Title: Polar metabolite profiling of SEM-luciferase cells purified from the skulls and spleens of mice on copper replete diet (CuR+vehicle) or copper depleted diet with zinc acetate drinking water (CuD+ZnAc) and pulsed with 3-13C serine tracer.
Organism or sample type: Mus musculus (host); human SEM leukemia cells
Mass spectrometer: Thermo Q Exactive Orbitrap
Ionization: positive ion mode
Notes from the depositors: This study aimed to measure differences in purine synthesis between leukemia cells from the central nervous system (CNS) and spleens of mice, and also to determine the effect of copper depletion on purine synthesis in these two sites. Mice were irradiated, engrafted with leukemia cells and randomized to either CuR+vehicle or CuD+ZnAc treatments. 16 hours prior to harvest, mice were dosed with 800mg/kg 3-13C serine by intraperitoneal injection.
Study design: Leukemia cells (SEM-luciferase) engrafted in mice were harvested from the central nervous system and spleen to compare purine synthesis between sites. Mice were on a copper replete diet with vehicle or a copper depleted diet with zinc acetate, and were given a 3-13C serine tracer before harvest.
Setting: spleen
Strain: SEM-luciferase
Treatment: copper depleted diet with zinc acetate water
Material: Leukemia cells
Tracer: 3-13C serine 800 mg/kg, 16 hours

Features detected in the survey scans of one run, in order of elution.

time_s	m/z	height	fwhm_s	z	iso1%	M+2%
619	196.133	8.6e4	14	-	-	-
619	142.141	8.0e4	10	-	-	-
619	452.078	7.5e4	10	-	-	-
619	100.075	7.5e4	14	-	-	-
619	537.157	7.3e4	9	-	-	-
619	384.292	7.0e4	6	-	-	-
620	274.967	1.2e5	31	-	-	-
620	208.131	7.4e4	13	-	-	-
620	761.556	6.4e4	9	-	-	-
621	313.055	1.6e5	27	-	-	-
621	142.049	1.1e5	14	-	-	-
621	433.070	1.1e5	22	-	-	-
621	786.569	9.5e4	34	-	-	-
621	317.034	9.2e4	45	-	-	-
621	324.115	9.2e4	22	-	-	-
621	176.102	8.0e4	13	-	-	-
621	212.053	7.6e4	10	-	-	-
622	210.059	5.0e5	15	-	-	-
622	363.075	3.5e5	66	-	-	-
622	305.039	2.3e5	33	-	-	-
622	348.039	2.2e5	14	-	-	-
622	287.030	1.4e5	31	-	-	-
622	232.038	1.2e5	75	-	-	-
622	368.297	1.1e5	160	-	-	-
622	327.018	1.1e5	22	-	-	-
622	206.064	9.9e4	28	-	-	-
622	249.054	9.7e4	13	-	-	-
622	283.069	9.3e4	45	-	-	-
622	89.107	7.0e4	7	-	-	-
624	301.042	2.2e5	31	-	-	-
624	226.053	1.9e5	14	-	-	-
624	165.050	1.8e5	15	-	-	-
624	355.011	1.8e5	30	-	-	-
624	349.071	1.3e5	24	-	-	-
624	200.040	1.3e5	12	-	-	-
624	246.979	1.3e5	17	-	-	-
624	253.990	1.1e5	17	-	-	-
624	279.062	9.5e4	26	-	-	-
624	446.993	9.3e4	12	-	-	-
624	241.062	8.1e4	9	-	-	-
624	266.079	7.8e4	7	-	-	-
624	431.055	7.2e4	22	-	-	-
625	303.071	2.2e5	15	-	-	-
625	442.038	1.2e5	10	-	-	-
625	258.162	7.8e4	14	-	-	-
626	331.063	1.1e5	28	-	-	-
627	333.031	3.2e5	59	-	-	-
627	276.062	9.1e4	17	-	-	-
627	284.187	8.4e4	104	-	-	-
628	365.064	4.4e5	23	-	-	-
628	482.968	3.1e5	20	-	-	-
628	403.063	2.4e5	35	-	-	-
628	378.084	2.1e5	55	-	-	-
628	335.045	1.7e5	15	-	-	-
628	258.053	1.1e5	23	-	-	-
628	267.076	9.9e4	37	-	-	-
628	345.065	9.6e4	35	-	-	-
628	162.997	9.5e4	17	-	-	-
628	468.972	9.2e4	8	-	-	-
628	291.023	8.8e4	5	-	-	-
628	196.982	8.1e4	13	-	-	-
628	188.211	6.6e4	12	-	-	-
629	589.010	3.8e5	12	-	-	-
629	268.959	1.4e5	17	-	-	-
629	489.056	1.3e5	40	-	-	-
629	610.993	1.2e5	7	-	-	-
629	299.150	1.1e5	37	-	-	-
629	419.091	1.1e5	27	-	-	-
629	567.029	1.0e5	10	-	-	-
629	219.054	1.0e5	48	-	-	-
629	155.044	9.2e4	13	-	-	-
629	650.435	8.7e4	19	-	-	-
629	163.147	7.8e4	6	-	-	-
629	356.152	7.6e4	52	-	-	-
629	212.126	7.2e4	23	-	-	-
631	244.148	8.8e4	139	-	-	-
631	403.096	8.7e4	28	-	-	-
631	128.106	7.4e4	29	-	-	-
631	213.213	7.3e4	6	-	-	-
632	261.053	1.3e5	83	-	-	-
632	148.096	8.1e4	13	-	-	-
633	291.120	1.9e5	9	-	-	-
633	136.075	1.1e5	119	-	-	-
633	191.065	9.4e4	16	-	-	-
633	253.026	9.4e4	8	-	-	-
633	118.090	9.0e4	7	-	-	-
633	171.076	8.8e4	16	-	-	-
633	152.034	8.3e4	132	-	-	-
633	382.323	8.1e4	184	-	-	-
633	750.375	8.0e4	16	-	-	-
634	737.961	4.2e5	16	1	34	-
634	405.991	1.7e5	21	-	-	-
634	115.086	8.0e4	8	-	-	-
634	796.510	7.0e4	21	-	-	-
634	337.315	6.3e4	7	-	-	-
635	381.063	1.7e5	22	-	-	-
635	381.083	1.5e5	61	-	-	-
635	759.944	1.3e5	12	-	-	-
635	387.015	1.1e5	21	-	-	-
635	222.146	9.0e4	55	-	-	-
636	627.915	4.3e5	15	-	-	-
636	364.049	4.2e5	13	-	-	-
636	426.966	2.1e5	19	-	-	-
636	512.383	8.5e4	92	-	-	-
636	258.162	7.6e4	31	-	-	-
636	162.091	6.7e4	12	-	-	-
638	551.919	5.2e5	16	1	27	-
638	370.313	8.8e4	73	-	-	-
638	343.243	8.6e4	78	-	-	-
638	629.914	8.6e4	9	-	-	-
638	129.065	7.6e4	45	-	-	-
638	182.044	6.1e4	6	-	-	-
639	382.059	6.6e5	22	1	14	-
639	208.168	1.2e5	171	-	-	-
639	649.897	8.7e4	10	-	-	-
639	260.178	7.8e4	98	-	-	-
639	267.076	7.4e4	38	-	-	-
639	207.122	7.3e4	10	-	-	-
639	150.054	6.8e4	8	-	-	-
640	546.965	2.1e5	16	-	-	-
640	395.978	1.6e5	17	-	-	-
640	152.056	9.1e4	14	-	-	-
640	177.050	8.1e4	7	-	-	-
640	200.091	7.3e4	13	-	-	-
640	312.264	7.2e4	43	-	-	-
641	209.001	1.3e5	23	-	-	-
641	573.966	9.2e4	10	-	-	-
642	628.917	1.3e5	13	-	-	-
643	85.076	1.2e5	13	-	-	-
645	463.045	1.4e5	21	-	-	-
645	287.243	9.6e4	319	-	-	-
645	238.085	9.0e4	15	-	-	-
645	475.040	8.9e4	15	-	-	-
645	432.255	8.1e4	35	-	-	-
645	196.132	6.1e4	7	-	-	-
646	247.088	1.0e5	19	-	-	-
646	156.065	8.0e4	47	-	-	-
646	101.107	7.8e4	8	-	-	-
646	480.069	6.9e4	13	-	-	-
646	130.086	6.1e4	10	-	-	-
647	247.050	9.3e4	12	-	-	-
647	118.090	8.7e4	8	-	-	-
647	146.081	7.8e4	19	-	-	-
647	114.127	7.0e4	7	-	-	-
648	386.073	2.1e5	19	-	-	-
648	370.033	9.1e4	22	-	-	-
648	415.251	7.1e4	29	-	-	-
648	658.476	6.8e4	18	-	-	-
648	393.271	6.8e4	8	-	-	-
649	89.115	2.2e5	128	-	-	-
649	484.100	1.7e5	58	-	-	-
649	470.085	1.2e5	22	-	-	-
649	249.066	1.0e5	6	-	-	-
649	329.034	8.8e4	22	-	-	-
649	185.164	8.5e4	72	-	-	-
649	186.112	7.5e4	8	-	-	-
649	172.140	7.0e4	15	-	-	-
649	164.143	6.7e4	7	-	-	-
649	445.310	6.2e4	6	-	-	-
649	149.059	6.1e4	15	-	-	-
650	360.097	6.5e5	15	1	12	-
650	388.126	1.2e5	12	-	-	-
650	118.080	8.2e4	33	-	-	-
650	142.141	8.1e4	330	-	-	-
650	372.933	7.9e4	23	-	-	-
650	141.018	7.4e4	27	-	-	-
650	205.080	7.0e4	6	-	-	-
650	463.063	6.5e4	9	-	-	-
650	283.181	6.3e4	8	-	-	-
650	464.345	6.0e4	12	-	-	-
652	119.085	1.6e5	14	-	-	-
652	381.024	1.2e5	15	-	-	-
652	192.138	8.2e4	85	-	-	-
652	366.054	7.6e4	8	-	-	-
652	238.103	6.3e4	10	-	-	-
652	245.059	6.1e4	7	-	-	-
652	124.041	5.7e4	7	-	-	-
653	380.318	9.4e4	162	-	-	-
653	446.359	7.2e4	15	-	-	-
653	144.101	7.1e4	31	-	-	-
653	377.307	6.5e4	11	-	-	-
653	256.148	6.3e4	28	-	-	-
654	307.054	4.2e5	17	1	24	-
654	243.044	1.4e5	13	-	-	-
654	439.356	7.6e4	12	-	-	-
654	421.313	7.6e4	5	-	-	-
654	250.172	6.9e4	27	-	-	-
654	150.054	6.0e4	9	-	-	-
654	241.150	5.9e4	9	-	-	-
655	736.510	8.5e4	34	-	-	-
656	166.097	6.5e4	20	-	-	-
656	88.021	6.2e4	15	-	-	-
656	232.077	6.1e4	12	-	-	-
657	277.094	3.3e5	14	-	-	-
657	162.112	9.0e4	53	-	-	-
657	120.090	8.7e4	8	-	-	-
657	147.091	5.8e4	16	-	-	-
659	125.107	8.4e4	32	-	-	-
659	240.191	7.3e4	43	-	-	-
659	324.276	7.3e4	11	-	-	-
659	130.086	6.1e4	27	-	-	-
659	354.211	6.1e4	12	-	-	-
660	327.066	9.3e4	9	-	-	-
660	416.326	6.7e4	18	-	-	-
661	119.085	1.9e5	11	-	-	-
661	162.008	1.2e5	127	-	-	-
661	305.086	1.1e5	11	-	-	-
661	140.070	7.2e4	32	-	-	-
661	101.107	7.1e4	27	-	-	-
661	350.140	7.0e4	14	-	-	-
661	123.099	6.5e4	16	-	-	-
661	240.155	6.1e4	7	-	-	-
662	302.232	3.3e5	357	-	-	-
662	242.636	1.5e5	14	-	-	-
662	542.082	1.1e5	28	-	-	-
662	597.966	1.0e5	22	-	-	-
662	243.959	9.2e4	27	-	-	-
662	153.090	7.3e4	16	-	-	-
662	216.156	6.7e4	13	-	-	-
662	162.054	6.6e4	12	-	-	-
663	560.093	1.2e5	21	-	-	-
663	85.076	8.2e4	23	-	-	-
663	114.115	7.5e4	20	-	-	-
663	429.063	6.5e4	9	-	-	-
664	427.075	1.3e5	33	-	-	-
664	121.028	5.3e4	11	-	-	-
666	404.003	3.8e5	19	-	-	-
666	118.090	8.6e4	18	-	-	-
666	409.037	7.3e4	12	-	-	-
666	425.985	6.6e4	8	-	-	-
667	404.081	1.2e5	21	-	-	-
667	128.953	7.7e4	25	-	-	-
668	119.085	1.4e5	5	-	-	-
668	128.107	8.1e4	8	-	-	-
670	118.090	8.6e4	12	-	-	-
670	178.070	7.6e4	22	-	-	-
670	301.274	6.0e4	8	-	-	-
670	182.044	5.7e4	12	-	-	-
670	181.158	5.2e4	8	-	-	-
671	313.002	1.2e5	8	-	-	-
671	368.079	8.4e4	25	-	-	-
671	430.267	6.4e4	28	-	-	-
671	201.232	5.8e4	8	-	-	-
671	343.131	5.5e4	7	-	-	-
673	118.081	1.0e5	36	-	-	-
673	230.135	8.1e4	22	-	-	-
673	461.181	7.5e4	120	-	-	-
673	153.065	6.2e4	19	-	-	-
673	236.160	6.0e4	9	-	-	-
674	483.379	5.7e4	12	-	-	-
675	174.997	3.3e5	15	-	-	-
675	255.003	2.1e5	16	-	-	-
675	364.082	1.8e5	13	-	-	-
675	193.008	1.2e5	14	-	-	-
675	486.999	9.4e4	8	-	-	-
675	206.065	6.9e4	19	-	-	-
676	291.023	8.7e4	12	-	-	-
676	191.142	6.8e4	32	-	-	-
676	214.069	6.5e4	14	-	-	-
676	304.055	6.2e4	11	-	-	-
677	211.017	1.9e5	16	-	-	-
677	746.065	1.8e5	12	-	-	-
677	119.085	1.6e5	10	-	-	-
677	148.096	9.3e4	62	-	-	-
677	156.174	8.6e4	34	-	-	-
677	163.075	7.7e4	7	-	-	-
677	144.101	7.2e4	18	-	-	-
677	419.091	6.8e4	10	-	-	-
677	196.132	6.4e4	10	-	-	-
678	477.056	1.5e5	49	-	-	-
678	472.311	1.1e5	126	-	-	-
678	162.091	7.2e4	42	-	-	-
678	141.018	6.9e4	13	-	-	-
678	124.075	6.3e4	14	-	-	-
678	164.143	6.1e4	25	-	-	-
678	359.042	6.0e4	13	-	-	-
680	172.188	9.9e4	233	-	-	-
680	278.078	8.8e4	14	-	-	-
680	73.076	8.5e4	44	-	-	-
680	393.271	7.5e4	25	-	-	-
680	439.357	6.9e4	18	-	-	-
680	174.112	6.6e4	18	-	-	-
680	345.026	6.3e4	15	-	-	-
681	213.034	4.5e5	13	-	-	-
681	182.077	3.1e5	22	-	-	-
681	82.013	2.2e5	15	-	-	-
681	618.290	1.2e5	13	-	-	-
681	175.143	1.1e5	20	-	-	-
681	315.056	1.0e5	12	-	-	-
681	796.510	8.5e4	7	-	-	-
681	198.016	7.5e4	8	-	-	-
681	476.278	7.1e4	54	-	-	-
681	152.106	6.3e4	16	-	-	-
681	519.227	5.9e4	26	-	-	-
681	147.091	5.6e4	9	-	-	-
682	141.050	3.0e5	20	-	-	-
682	247.050	2.4e5	14	-	-	-
682	156.990	2.2e5	16	-	-	-
682	217.004	1.8e5	16	-	-	-
682	228.971	1.4e5	10	-	-	-
682	254.055	1.3e5	12	-	-	-
682	269.994	1.1e5	10	-	-	-
682	203.006	1.1e5	20	-	-	-
682	618.165	9.6e4	32	-	-	-
682	158.985	9.5e4	11	-	-	-
682	350.289	8.5e4	25	-	-	-
682	118.090	8.3e4	5	-	-	-
682	165.113	8.3e4	71	-	-	-
682	134.117	7.7e4	13	-	-	-
682	283.069	7.2e4	32	-	-	-
682	736.510	7.0e4	33	-	-	-
682	267.076	6.9e4	5	-	-	-
682	258.162	6.8e4	12	-	-	-
682	238.139	6.7e4	12	-	-	-
682	215.031	6.4e4	6	-	-	-
682	344.975	6.3e4	5	-	-	-
682	650.435	6.3e4	10	-	-	-
682	168.101	5.6e4	12	-	-	-
682	208.131	5.4e4	13	-	-	-
683	366.048	3.0e5	20	-	-	-
683	358.081	1.3e5	30	-	-	-
683	265.968	9.9e4	8	-	-	-
683	388.029	7.1e4	11	-	-	-
683	238.085	7.0e4	33	-	-	-
684	236.047	4.3e5	14	-	-	-
684	117.113	3.9e5	18	-	-	-
684	165.067	2.7e5	16	-	-	-
684	240.191	7.2e4	21	-	-	-
684	416.326	6.7e4	27	-	-	-
685	207.107	2.5e5	16	-	-	-
685	124.041	2.5e5	14	-	-	-
685	124.043	8.8e4	7	-	-	-
685	324.276	6.9e4	28	-	-	-
685	144.174	6.9e4	56	-	-	-
685	337.315	6.8e4	28	-	-	-
685	272.178	6.6e4	12	-	-	-
685	340.071	6.4e4	25	-	-	-
687	134.966	1.8e5	18	-	-	-
687	307.065	1.1e5	16	-	-	-
687	156.948	8.9e4	16	-	-	-
687	164.102	7.8e4	81	-	-	-
687	208.095	6.4e4	8	-	-	-
688	214.069	6.8e4	21	-	-	-
688	146.081	6.5e4	19	-	-	-
688	338.144	5.9e4	15	-	-	-
688	130.086	5.6e4	7	-	-	-
689	203.148	6.1e5	22	-	-	-
689	706.050	1.5e5	32	-	-	-
689	706.193	1.4e5	25	-	-	-
689	96.080	1.1e5	144	-	-	-
689	399.373	8.8e4	36	-	-	-
689	415.367	8.6e4	6	-	-	-
690	410.051	6.8e5	21	1	17	-
690	427.063	4.0e5	19	-	-	-
690	433.014	2.6e5	16	-	-	-
690	409.055	1.9e5	18	-	-	-
690	322.063	1.8e5	23	-	-	-
690	454.995	1.2e5	14	-	-	-
690	140.070	6.7e4	6	-	-	-
690	149.117	6.5e4	7	-	-	-
690	409.076	6.3e4	32	-	-	-
691	619.133	3.5e5	13	1	32	-
691	613.126	2.2e5	13	-	-	-
691	397.376	6.4e4	16	-	-	-
691	164.070	5.7e4	15	-	-	-
692	156.065	6.0e4	12	-	-	-
694	617.789	1.7e5	7	-	-	-
694	231.093	1.6e5	4	-	-	-
694	264.064	1.1e5	11	-	-	-
694	413.984	9.7e4	111	-	-	-
694	232.077	9.0e4	21	-	-	-
694	432.018	6.2e4	8	-	-	-
695	382.111	1.5e5	128	-	-	-
695	347.056	1.1e5	30	-	-	-
695	183.964	1.0e5	61	-	-	-
695	299.150	8.9e4	81	-	-	-
695	415.006	7.8e4	20	-	-	-
695	217.079	7.2e4	29	-	-	-
695	464.344	6.8e4	12	-	-	-
695	126.066	6.8e4	18	-	-	-
695	123.091	6.4e4	11	-	-	-
696	119.085	1.8e5	15	-	-	-
696	156.174	8.3e4	21	-	-	-
696	224.089	7.3e4	49	-	-	-
696	194.080	6.2e4	13	-	-	-
697	262.880	2.3e5	46	-	-	-
697	215.079	2.1e5	25	-	-	-
697	352.071	9.6e4	21	-	-	-
697	263.079	9.4e4	13	-	-	-
697	411.091	9.4e4	19	-	-	-
697	455.077	9.2e4	78	-	-	-
697	706.193	9.0e4	15	-	-	-
697	380.099	8.7e4	16	-	-	-
697	208.059	7.6e4	271	-	-	-
697	477.339	6.7e4	40	-	-	-
697	356.152	6.5e4	13	-	-	-
697	439.356	6.3e4	7	-	-	-
697	158.044	6.0e4	15	-	-	-
698	317.037	4.5e5	29	-	-	-
698	142.938	3.4e5	82	-	-	-
